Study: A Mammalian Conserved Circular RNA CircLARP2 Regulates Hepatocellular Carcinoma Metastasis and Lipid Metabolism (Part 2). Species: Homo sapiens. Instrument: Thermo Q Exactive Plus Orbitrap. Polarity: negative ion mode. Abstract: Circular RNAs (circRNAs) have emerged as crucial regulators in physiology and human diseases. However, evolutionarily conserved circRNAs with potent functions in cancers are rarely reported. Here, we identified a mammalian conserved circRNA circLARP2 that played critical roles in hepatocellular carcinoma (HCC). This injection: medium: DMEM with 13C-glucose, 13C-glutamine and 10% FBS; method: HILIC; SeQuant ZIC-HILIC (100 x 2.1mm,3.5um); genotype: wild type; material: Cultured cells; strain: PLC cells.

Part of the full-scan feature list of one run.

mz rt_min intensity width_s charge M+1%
246.075 13.91 2.9e6 3 2 27
144.923 13.91 1.6e6 7 - -
245.067 13.91 2.0e6 3 2 21
192.993 13.92 1.8e6 8 - -
224.062 13.92 2.8e6 3 2 20
136.863 13.92 2.0e6 9 - -
238.077 13.93 7.2e6 3 2 25
132.868 13.94 7.0e6 9 - -
134.865 13.94 5.7e6 8 - -
150.983 13.95 1.7e6 12 - -
178.978 13.97 7.1e6 16 1 4
206.973 14.00 1.6e6 27 1 5
211.918 14.03 1.8e6 14 1 4
239.949 14.03 1.7e6 14 - -
221.947 14.05 6.0e6 13 1 4
177.957 14.05 1.2e6 13 - -
125.873 14.07 1.0e7 29 - -
127.870 14.07 6.5e6 28 1 3
249.978 14.07 5.4e6 15 - -
239.903 14.07 1.6e6 40 - -
135.902 14.07 2.9e6 27 1 3
145.931 14.10 6.9e6 31 - -
179.936 14.16 1.2e6 39 - -
215.868 14.17 3.6e6 39 1 2
225.897 14.17 2.8e6 39 - -
352.853 14.17 2.4e6 29 1 8
187.873 14.17 1.2e6 34 - -
207.931 14.21 6.2e6 44 - -
235.926 14.22 7.8e6 48 - -
197.902 14.22 1.8e6 33 - -
161.850 14.30 1.7e6 28 1 3
205.839 14.30 5.6e6 32 - -
207.837 14.30 5.3e6 32 - -
209.834 14.30 1.8e6 32 - -
